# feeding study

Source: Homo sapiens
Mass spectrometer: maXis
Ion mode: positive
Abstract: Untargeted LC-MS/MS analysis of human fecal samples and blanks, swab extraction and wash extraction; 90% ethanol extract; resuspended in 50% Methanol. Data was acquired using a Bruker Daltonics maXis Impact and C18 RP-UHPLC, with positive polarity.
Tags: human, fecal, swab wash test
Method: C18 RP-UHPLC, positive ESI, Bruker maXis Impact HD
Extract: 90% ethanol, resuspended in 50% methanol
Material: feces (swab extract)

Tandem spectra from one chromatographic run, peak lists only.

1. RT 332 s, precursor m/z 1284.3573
133.078 (int. 100), 177.101 (int. 53),
89.055 (int. 45), 221.125 (int. 16),
87.039 (int. 14), 124.073 (int. 14),
175.085 (int. 13), 131.062 (int. 12),
146.085 (int. 11), 117.084 (int. 10),
155.089 (int. 8), 265.147 (int. 8),
102.061 (int. 7), 113.053 (int. 7),
134.081 (int. 6), 168.096 (int. 6),
219.108 (int. 5), 159.092 (int. 5),
199.113 (int. 5), 161.107 (int. 5),
178.104 (int. 4), 309.171 (int. 4),
190.109 (int. 4), 144.068 (int. 4),
166.079 (int. 4), 353.195 (int. 4),
157.076 (int. 4), 115.068 (int. 3),
397.219 (int. 3), 188.092 (int. 3),
73.024 (int. 3), 243.137 (int. 3),
201.099 (int. 3), 245.122 (int. 2),
441.241 (int. 2), 80.050 (int. 2)

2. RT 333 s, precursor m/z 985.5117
133.075 (int. 100), 177.097 (int. 53),
89.053 (int. 49), 124.070 (int. 27),
146.081 (int. 21), 102.059 (int. 17),
87.037 (int. 15), 221.119 (int. 14),
155.086 (int. 12), 131.059 (int. 10),
168.093 (int. 9), 175.081 (int. 9),
117.082 (int. 9), 166.076 (int. 6),
199.108 (int. 6), 134.078 (int. 6),
113.050 (int. 6), 190.104 (int. 5),
144.065 (int. 5), 80.048 (int. 5),
73.023 (int. 5), 265.141 (int. 5),
159.089 (int. 4), 219.104 (int. 4),
178.100 (int. 4), 115.065 (int. 3),
309.165 (int. 3), 188.087 (int. 3),
161.103 (int. 3), 201.095 (int. 3),
157.073 (int. 3), 210.097 (int. 2),
243.130 (int. 2), 212.115 (int. 2),
90.056 (int. 2)

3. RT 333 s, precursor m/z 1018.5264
133.075 (int. 100), 177.097 (int. 55),
89.053 (int. 48), 124.070 (int. 26),
146.082 (int. 20), 102.059 (int. 18),
221.120 (int. 14), 87.037 (int. 13),
155.086 (int. 12), 175.081 (int. 10),
168.093 (int. 10), 131.059 (int. 10),
117.081 (int. 10), 134.078 (int. 7),
144.065 (int. 7), 166.076 (int. 6),
199.108 (int. 6), 113.051 (int. 6),
159.088 (int. 5), 265.141 (int. 5),
190.104 (int. 5), 73.023 (int. 5),
178.100 (int. 5), 188.087 (int. 4),
219.104 (int. 4), 80.048 (int. 4),
161.104 (int. 4), 115.065 (int. 4),
309.165 (int. 3), 157.072 (int. 3),
243.130 (int. 3), 210.099 (int. 3),
201.094 (int. 3), 90.056 (int. 2),
353.188 (int. 2)

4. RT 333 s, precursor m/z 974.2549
133.075 (int. 100), 177.097 (int. 50),
89.053 (int. 50), 124.070 (int. 29),
146.081 (int. 23), 102.059 (int. 21),
221.120 (int. 15), 87.037 (int. 14),
155.086 (int. 14), 168.092 (int. 10),
117.081 (int. 9), 175.081 (int. 9),
131.059 (int. 9), 166.076 (int. 7),
134.078 (int. 6), 199.108 (int. 6),
73.023 (int. 6), 80.048 (int. 6),
113.050 (int. 6), 265.142 (int. 6),
159.088 (int. 5), 190.104 (int. 5),
178.100 (int. 4), 188.087 (int. 4),
144.065 (int. 4), 161.103 (int. 4),
219.105 (int. 3), 115.065 (int. 3),
157.073 (int. 3), 210.099 (int. 3),
309.162 (int. 3), 243.131 (int. 3),
90.056 (int. 2), 232.109 (int. 2),
111.064 (int. 2)

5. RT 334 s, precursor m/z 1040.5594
133.078 (int. 100), 177.101 (int. 56),
89.054 (int. 50), 124.073 (int. 27),
146.084 (int. 19), 102.061 (int. 16),
87.039 (int. 15), 221.124 (int. 15),
117.084 (int. 11), 131.062 (int. 10),
155.089 (int. 10), 175.085 (int. 10),
168.096 (int. 9), 144.067 (int. 8),
113.053 (int. 7), 166.080 (int. 7),
199.112 (int. 6), 134.081 (int. 6),
188.091 (int. 6), 265.148 (int. 6),
80.050 (int. 5), 190.108 (int. 5),
159.092 (int. 5), 73.024 (int. 5),
178.104 (int. 5), 219.108 (int. 4),
309.170 (int. 4), 161.107 (int. 3),
115.068 (int. 3), 157.076 (int. 3),
210.103 (int. 3), 243.136 (int. 3),
90.058 (int. 3), 232.114 (int. 2),
353.194 (int. 2), 201.100 (int. 2)

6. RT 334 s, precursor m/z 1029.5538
133.078 (int. 100), 177.101 (int. 57),
89.055 (int. 49), 124.073 (int. 26),
146.084 (int. 20), 102.061 (int. 17),
221.124 (int. 15), 87.039 (int. 14),
155.089 (int. 12), 117.084 (int. 11),
168.096 (int. 10), 175.085 (int. 10),
131.062 (int. 9), 166.079 (int. 8),
144.068 (int. 8), 113.053 (int. 7),
199.113 (int. 7), 134.081 (int. 6),
190.108 (int. 6), 265.147 (int. 6),
178.104 (int. 5), 188.091 (int. 5),
219.109 (int. 5), 73.024 (int. 5),
159.091 (int. 4), 80.050 (int. 4),
161.107 (int. 4), 157.075 (int. 4),
309.171 (int. 4), 357.257 (int. 3),
115.068 (int. 3), 210.102 (int. 3),
232.114 (int. 3), 243.136 (int. 2),
90.058 (int. 2), 201.098 (int. 2)

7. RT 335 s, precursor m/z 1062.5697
133.077 (int. 100), 177.101 (int. 53),
89.054 (int. 48), 124.073 (int. 22),
146.085 (int. 19), 102.061 (int. 16),
221.124 (int. 15), 87.039 (int. 13),
144.068 (int. 10), 117.084 (int. 10),
155.089 (int. 10), 166.079 (int. 10),
131.062 (int. 10), 168.096 (int. 9),
175.085 (int. 9), 113.052 (int. 7),
188.091 (int. 7), 190.107 (int. 6),
159.092 (int. 6), 265.147 (int. 6),
199.112 (int. 5), 134.081 (int. 5),
210.103 (int. 5), 73.024 (int. 4),
178.104 (int. 4), 232.114 (int. 4),
219.107 (int. 4), 161.107 (int. 4),
157.075 (int. 4), 80.049 (int. 3),
309.169 (int. 3), 115.069 (int. 3),
243.135 (int. 3), 254.127 (int. 3),
201.099 (int. 3), 353.192 (int. 2)

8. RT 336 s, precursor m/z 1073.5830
133.078 (int. 100), 177.102 (int. 54),
89.055 (int. 49), 221.126 (int. 20),
124.074 (int. 19), 146.086 (int. 18),
166.081 (int. 16), 87.040 (int. 13),
168.097 (int. 13), 102.062 (int. 13),
144.069 (int. 12), 131.064 (int. 11),
155.090 (int. 10), 117.084 (int. 10),
188.092 (int. 9), 175.087 (int. 9),
113.053 (int. 8), 210.104 (int. 8),
265.150 (int. 7), 232.116 (int. 7),
199.114 (int. 6), 157.076 (int. 6),
115.068 (int. 5), 178.105 (int. 5),
219.110 (int. 5), 190.109 (int. 5),
159.092 (int. 5), 134.082 (int. 5),
161.107 (int. 4), 254.126 (int. 4),
309.174 (int. 4), 299.123 (int. 4),
80.051 (int. 4), 243.138 (int. 4),
201.098 (int. 3), 212.121 (int. 3)

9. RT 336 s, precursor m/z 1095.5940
133.078 (int. 100), 177.102 (int. 51),
89.055 (int. 46), 124.074 (int. 20),
221.126 (int. 16), 146.085 (int. 15),
166.081 (int. 15), 144.069 (int. 15),
87.040 (int. 11), 117.084 (int. 11),
188.092 (int. 11), 102.062 (int. 10),
131.063 (int. 9), 155.090 (int. 9),
175.086 (int. 9), 168.097 (int. 8),
210.104 (int. 8), 134.082 (int. 7),
113.054 (int. 7), 157.077 (int. 6),
232.115 (int. 6), 309.172 (int. 5),
265.150 (int. 5), 219.109 (int. 5),
161.109 (int. 4), 159.092 (int. 4),
115.069 (int. 4), 190.110 (int. 4),
199.114 (int. 4), 254.129 (int. 4),
245.123 (int. 3), 212.121 (int. 3),
178.106 (int. 3), 80.051 (int. 3),
73.025 (int. 3), 357.258 (int. 3)

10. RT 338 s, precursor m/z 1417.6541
357.253 (int. 100), 358.257 (int. 24),
375.261 (int. 22), 767.527 (int. 7),
376.266 (int. 5), 865.485 (int. 5),
339.245 (int. 4), 847.477 (int. 4),
359.259 (int. 3), 768.528 (int. 3),
749.515 (int. 3), 866.488 (int. 3),
785.535 (int. 2), 750.520 (int. 2),
848.479 (int. 2), 473.222 (int. 2)

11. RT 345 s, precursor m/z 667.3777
133.082 (int. 100), 89.058 (int. 61),
177.107 (int. 54), 124.077 (int. 37),
102.065 (int. 34), 146.090 (int. 22),
166.085 (int. 22), 144.073 (int. 19),
87.042 (int. 16), 221.132 (int. 14),
73.027 (int. 14), 188.098 (int. 12),
80.053 (int. 11), 155.095 (int. 9),
210.110 (int. 8), 168.102 (int. 8),
190.114 (int. 8), 131.066 (int. 8),
117.088 (int. 7), 134.085 (int. 6),
175.090 (int. 6), 657.345 (int. 6),
437.223 (int. 6), 178.110 (int. 6),
232.122 (int. 6), 393.199 (int. 5),
613.320 (int. 5), 301.147 (int. 5),
525.273 (int. 5), 254.136 (int. 5),
113.057 (int. 5), 481.248 (int. 5),
243.113 (int. 4), 569.299 (int. 4),
265.155 (int. 4), 115.072 (int. 4)

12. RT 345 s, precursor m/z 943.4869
423.344 (int. 100), 441.355 (int. 99),
357.264 (int. 66), 133.081 (int. 36),
424.347 (int. 35), 442.357 (int. 29),
177.105 (int. 22), 141.012 (int. 21),
89.056 (int. 20), 599.370 (int. 20),
203.170 (int. 18), 358.267 (int. 18),
147.058 (int. 15), 405.337 (int. 12),
221.181 (int. 10), 159.023 (int. 10),
217.187 (int. 10), 129.049 (int. 10),
247.196 (int. 9), 163.053 (int. 9),
102.063 (int. 9), 189.155 (int. 9),
188.093 (int. 8), 221.129 (int. 8),
207.166 (int. 8), 146.088 (int. 7),
166.082 (int. 7), 124.076 (int. 7),
383.315 (int. 7), 581.362 (int. 7),
219.165 (int. 7), 87.041 (int. 7),
215.171 (int. 7), 305.072 (int. 7),
177.032 (int. 7), 144.071 (int. 7)

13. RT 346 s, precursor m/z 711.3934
133.080 (int. 100), 89.056 (int. 60),
177.105 (int. 59), 102.064 (int. 35),
124.076 (int. 35), 166.082 (int. 29),
144.071 (int. 27), 146.088 (int. 25),
87.041 (int. 15), 188.095 (int. 15),
73.026 (int. 15), 210.107 (int. 12),
221.129 (int. 11), 117.086 (int. 11),
80.052 (int. 10), 232.119 (int. 9),
155.093 (int. 9), 134.083 (int. 8),
168.100 (int. 8), 131.065 (int. 8),
175.087 (int. 7), 331.160 (int. 6),
199.086 (int. 6), 301.139 (int. 6),
701.361 (int. 6), 437.216 (int. 6),
178.108 (int. 6), 569.286 (int. 6),
375.182 (int. 5), 657.340 (int. 5),
481.244 (int. 5), 243.110 (int. 5),
254.133 (int. 5), 113.054 (int. 5),
219.113 (int. 4), 265.151 (int. 4)

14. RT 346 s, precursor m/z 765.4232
133.081 (int. 100), 89.057 (int. 65),
177.105 (int. 56), 124.076 (int. 40),
102.063 (int. 30), 146.088 (int. 25),
144.071 (int. 19), 87.041 (int. 18),
166.083 (int. 17), 73.026 (int. 14),
80.052 (int. 11), 221.128 (int. 11),
168.100 (int. 11), 188.095 (int. 11),
117.087 (int. 9), 131.064 (int. 9),
134.084 (int. 8), 155.093 (int. 7),
210.108 (int. 7), 175.090 (int. 6),
232.121 (int. 6), 113.055 (int. 6),
254.131 (int. 5), 301.142 (int. 5),
178.108 (int. 5), 235.784 (int. 4),
745.388 (int. 4), 115.070 (int. 4),
159.094 (int. 4), 393.192 (int. 3),
190.112 (int. 3), 569.289 (int. 3),
657.337 (int. 3), 525.264 (int. 3),
287.134 (int. 3), 437.213 (int. 3)

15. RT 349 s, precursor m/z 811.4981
175.063 (int. 100), 157.053 (int. 24),
127.041 (int. 19), 133.088 (int. 13),
85.031 (int. 9), 177.115 (int. 8),
176.067 (int. 8), 97.031 (int. 7),
89.062 (int. 7), 337.119 (int. 5),
115.041 (int. 4), 124.083 (int. 4),
102.070 (int. 4), 166.093 (int. 4),
146.097 (int. 4), 144.080 (int. 3),
145.053 (int. 3), 87.046 (int. 3),
158.056 (int. 2), 188.105 (int. 2),
221.142 (int. 2)

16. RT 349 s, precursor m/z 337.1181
180.105 (int. 100), 222.049 (int. 28),
240.060 (int. 28), 204.037 (int. 23),
181.108 (int. 15), 329.123 (int. 14),
85.031 (int. 12), 124.079 (int. 11),
166.089 (int. 8), 206.054 (int. 8),
258.072 (int. 7), 138.094 (int. 7),
224.061 (int. 5), 303.176 (int. 5),
121.091 (int. 4), 97.030 (int. 4),
125.084 (int. 3), 123.083 (int. 3),
106.067 (int. 3), 120.083 (int. 3),
242.071 (int. 3), 210.048 (int. 2),
123.042 (int. 2), 335.186 (int. 2),
277.183 (int. 2), 228.055 (int. 2),
321.260 (int. 2), 160.045 (int. 2),
96.083 (int. 2)

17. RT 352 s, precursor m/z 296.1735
85.028 (int. 100), 105.069 (int. 47),
131.084 (int. 41), 91.053 (int. 35),
144.101 (int. 33), 162.111 (int. 31),
119.084 (int. 27), 133.099 (int. 26),
166.085 (int. 22), 79.054 (int. 22),
143.085 (int. 20), 145.100 (int. 18),
81.069 (int. 18), 123.080 (int. 17),
147.116 (int. 16), 129.069 (int. 15),
237.107 (int. 15), 180.100 (int. 14),
115.053 (int. 14), 107.085 (int. 14),
159.115 (int. 13), 93.068 (int. 12),
95.086 (int. 12), 157.101 (int. 12),
157.015 (int. 10), 117.069 (int. 9),
109.065 (int. 9), 139.073 (int. 9),
141.070 (int. 8), 242.134 (int. 8),
132.086 (int. 8), 130.077 (int. 7),
135.081 (int. 7), 125.082 (int. 7),
173.129 (int. 7), 154.072 (int. 7)

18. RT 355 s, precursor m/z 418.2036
130.063 (int. 100), 289.149 (int. 81),
301.149 (int. 30), 229.128 (int. 23),
165.090 (int. 13), 290.151 (int. 12),
131.067 (int. 8), 302.153 (int. 7),
230.133 (int. 5), 273.156 (int. 5),
123.039 (int. 4), 241.122 (int. 4),
291.154 (int. 4), 261.155 (int. 4),
105.067 (int. 4), 161.130 (int. 4),
415.295 (int. 4), 152.071 (int. 4),
118.085 (int. 3), 109.098 (int. 3),
97.063 (int. 3), 166.089 (int. 3),
416.312 (int. 3), 95.085 (int. 3),
221.114 (int. 2), 271.137 (int. 2),
121.097 (int. 2), 299.133 (int. 2),
93.070 (int. 2), 147.114 (int. 2),
123.080 (int. 2), 157.013 (int. 2),
99.040 (int. 2), 79.053 (int. 2),
157.098 (int. 2)

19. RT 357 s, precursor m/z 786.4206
301.145 (int. 100), 133.083 (int. 72),
89.058 (int. 42), 177.108 (int. 31),
124.076 (int. 23), 302.148 (int. 22),
355.190 (int. 21), 166.085 (int. 19),
102.065 (int. 17), 144.072 (int. 15),
146.090 (int. 15), 343.157 (int. 14),
188.098 (int. 14), 371.184 (int. 14),
221.133 (int. 11), 87.042 (int. 10),
218.075 (int. 10), 180.097 (int. 10),
303.161 (int. 9), 518.250 (int. 9),
117.086 (int. 8), 80.052 (int. 8),
155.094 (int. 8), 131.065 (int. 8),
210.114 (int. 8), 123.038 (int. 8),
520.263 (int. 7), 168.102 (int. 7),
181.083 (int. 7), 299.128 (int. 7),
496.270 (int. 7), 643.329 (int. 6),
134.085 (int. 6), 287.135 (int. 6),
478.257 (int. 6), 254.136 (int. 6)

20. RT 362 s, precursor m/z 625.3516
622.022 (int. 100), 625.349 (int. 34),
623.024 (int. 28), 133.085 (int. 18),
539.998 (int. 12), 177.110 (int. 10),
89.059 (int. 9), 166.086 (int. 7),
124.080 (int. 6), 477.986 (int. 6),
102.067 (int. 5), 73.028 (int. 4),
393.965 (int. 3), 558.009 (int. 3),
144.076 (int. 3), 146.093 (int. 3),
131.068 (int. 3), 155.099 (int. 3),
80.054 (int. 3), 221.136 (int. 3),
541.002 (int. 2), 87.045 (int. 2),
455.983 (int. 2), 475.988 (int. 2)

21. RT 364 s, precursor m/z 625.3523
622.022 (int. 100), 625.350 (int. 29),
623.025 (int. 22), 540.001 (int. 14),
133.085 (int. 13), 623.331 (int. 8),
177.111 (int. 7), 89.060 (int. 7),
166.087 (int. 5), 124.079 (int. 5),
144.076 (int. 5), 558.011 (int. 4),
477.983 (int. 4), 102.067 (int. 4),
413.974 (int. 3), 393.967 (int. 3),
131.069 (int. 3), 73.028 (int. 2),
80.056 (int. 2), 331.954 (int. 2),
541.001 (int. 2), 146.092 (int. 2),
475.995 (int. 2), 188.100 (int. 2)

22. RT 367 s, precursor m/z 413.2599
413.261 (int. 100), 119.085 (int. 8),
123.081 (int. 8), 159.115 (int. 7),
97.064 (int. 6), 123.040 (int. 5),
133.099 (int. 5), 187.146 (int. 5),
105.069 (int. 5), 122.025 (int. 5),
189.161 (int. 5), 95.085 (int. 5),
121.101 (int. 5), 223.090 (int. 5),
255.117 (int. 4), 163.109 (int. 4),
137.129 (int. 4), 111.079 (int. 4),
293.222 (int. 4), 181.082 (int. 4),
161.130 (int. 3), 137.094 (int. 3),
125.095 (int. 3), 193.120 (int. 3),
237.110 (int. 3), 151.145 (int. 3),
117.065 (int. 3), 147.076 (int. 3),
111.041 (int. 3), 113.060 (int. 3),
343.187 (int. 3), 147.115 (int. 3),
171.116 (int. 3), 203.105 (int. 3),
173.126 (int. 3), 157.013 (int. 3)

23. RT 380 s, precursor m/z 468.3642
312.215 (int. 100), 276.194 (int. 27),
123.080 (int. 26), 313.217 (int. 25),
468.368 (int. 14), 154.121 (int. 8),
223.092 (int. 7), 165.093 (int. 7),
277.197 (int. 7), 95.085 (int. 6),
258.183 (int. 5), 123.040 (int. 5),
137.057 (int. 5), 133.098 (int. 5),
193.083 (int. 5), 197.078 (int. 4),
267.117 (int. 4), 195.097 (int. 4),
139.107 (int. 4), 147.118 (int. 3),
177.088 (int. 3), 279.128 (int. 3),
209.077 (int. 3), 281.132 (int. 3),
179.068 (int. 3), 279.154 (int. 3),
113.061 (int. 3), 166.092 (int. 3),
157.097 (int. 3), 181.084 (int. 3),
211.089 (int. 3), 97.063 (int. 3),
173.094 (int. 3), 163.112 (int. 3),
178.096 (int. 3), 179.102 (int. 3)

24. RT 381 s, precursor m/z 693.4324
693.434 (int. 100), 621.414 (int. 16),
622.418 (int. 7), 133.085 (int. 6),
177.111 (int. 4), 102.067 (int. 3),
89.060 (int. 3), 146.092 (int. 3),
124.081 (int. 3), 144.077 (int. 2),
123.042 (int. 2), 137.055 (int. 2),
329.156 (int. 2), 131.070 (int. 2),
237.107 (int. 2), 87.042 (int. 2),
97.065 (int. 1), 181.083 (int. 1),
691.358 (int. 1), 232.127 (int. 1),
255.113 (int. 1), 221.137 (int. 1),
197.080 (int. 1), 166.091 (int. 1),
210.116 (int. 1), 195.097 (int. 1),
301.155 (int. 1), 623.425 (int. 1),
117.095 (int. 1), 271.112 (int. 1),
139.004 (int. 1), 188.103 (int. 1),
209.078 (int. 1), 211.090 (int. 1),
123.079 (int. 1), 153.089 (int. 1)

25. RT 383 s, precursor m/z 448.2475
131.084 (int. 100), 91.054 (int. 85),
129.069 (int. 75), 143.084 (int. 68),
119.085 (int. 57), 122.026 (int. 53),
145.101 (int. 52), 117.069 (int. 50),
105.069 (int. 49), 133.099 (int. 48),
95.085 (int. 39), 157.100 (int. 36),
159.115 (int. 35), 107.084 (int. 32),
93.069 (int. 29), 173.133 (int. 27),
165.090 (int. 25), 183.114 (int. 24),
158.104 (int. 24), 155.083 (int. 23),
171.116 (int. 23), 79.054 (int. 20),
123.079 (int. 20), 197.128 (int. 20),
147.117 (int. 19), 121.101 (int. 19),
141.068 (int. 19), 185.130 (int. 18),
169.096 (int. 16), 130.072 (int. 16),
199.147 (int. 16), 128.062 (int. 16),
104.998 (int. 15), 163.074 (int. 14),
167.085 (int. 14), 115.053 (int. 13)

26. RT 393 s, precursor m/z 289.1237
289.125 (int. 100), 123.079 (int. 23),
97.063 (int. 17), 119.083 (int. 13),
107.085 (int. 12), 287.108 (int. 11),
203.105 (int. 10), 171.032 (int. 10),
109.064 (int. 10), 177.124 (int. 9),
121.099 (int. 9), 139.007 (int. 9),
95.085 (int. 9), 159.114 (int. 8),
111.077 (int. 8), 125.057 (int. 8),
111.044 (int. 7), 137.096 (int. 7),
113.058 (int. 7), 98.072 (int. 6),
197.046 (int. 6), 67.053 (int. 6),
181.046 (int. 6), 166.088 (int. 5)

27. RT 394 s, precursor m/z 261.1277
261.127 (int. 100), 259.112 (int. 23),
175.026 (int. 15), 139.005 (int. 12),
123.080 (int. 10), 119.088 (int. 8),
81.070 (int. 7), 79.055 (int. 7),
131.085 (int. 7), 95.084 (int. 6),
109.062 (int. 6), 109.099 (int. 6),
117.021 (int. 6), 157.019 (int. 5)

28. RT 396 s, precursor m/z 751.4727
751.476 (int. 100), 679.454 (int. 8),
97.063 (int. 3), 131.069 (int. 3),
749.400 (int. 3), 123.039 (int. 3),
133.087 (int. 3), 337.106 (int. 3),
179.066 (int. 2), 181.083 (int. 2),
209.076 (int. 2), 123.080 (int. 2),
137.057 (int. 2), 235.128 (int. 2),
175.027 (int. 2), 211.092 (int. 2),
680.471 (int. 2), 439.224 (int. 2),
179.104 (int. 2), 271.113 (int. 2),
113.057 (int. 2), 155.098 (int. 2),
195.098 (int. 2), 221.113 (int. 1),
415.199 (int. 1), 205.121 (int. 1),
397.179 (int. 1), 329.154 (int. 1),
144.075 (int. 1), 437.182 (int. 1),
210.082 (int. 1), 337.156 (int. 1),
80.054 (int. 1), 180.104 (int. 1),
149.055 (int. 1), 283.114 (int. 1)

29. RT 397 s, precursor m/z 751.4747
751.475 (int. 100), 679.455 (int. 10),
680.461 (int. 5), 173.020 (int. 4),
399.359 (int. 2), 181.082 (int. 2),
299.256 (int. 2), 123.040 (int. 2),
115.075 (int. 2), 195.098 (int. 2),
681.463 (int. 2), 133.086 (int. 2),
255.121 (int. 2), 437.217 (int. 1),
123.079 (int. 1), 209.075 (int. 1),
137.057 (int. 1), 197.077 (int. 1),
749.403 (int. 1), 121.062 (int. 1),
124.081 (int. 1), 165.088 (int. 1),
223.092 (int. 1), 367.174 (int. 1),
131.068 (int. 1), 237.105 (int. 1),
329.155 (int. 1), 295.148 (int. 1),
437.172 (int. 1), 441.238 (int. 1),
325.136 (int. 1), 239.085 (int. 1),
439.193 (int. 1), 97.064 (int. 1),
179.066 (int. 1), 89.060 (int. 1)

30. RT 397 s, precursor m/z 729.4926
131.070 (int. 100), 123.042 (int. 23),
89.060 (int. 19), 133.084 (int. 17),
255.118 (int. 14), 181.083 (int. 13),
103.074 (int. 13), 223.092 (int. 12),
117.089 (int. 12), 727.408 (int. 11),
137.060 (int. 11), 385.178 (int. 11),
337.105 (int. 10), 197.077 (int. 10),
237.106 (int. 10), 415.190 (int. 10),
267.118 (int. 9), 188.103 (int. 9),
193.080 (int. 9), 417.202 (int. 9),
339.246 (int. 9), 179.068 (int. 9),
383.163 (int. 8), 323.147 (int. 8),
413.172 (int. 8), 239.087 (int. 8),
295.147 (int. 8), 293.131 (int. 7),
351.162 (int. 7), 353.151 (int. 7),
177.112 (int. 7), 299.141 (int. 6),
295.113 (int. 6), 341.152 (int. 6),
115.075 (int. 6), 166.089 (int. 6)
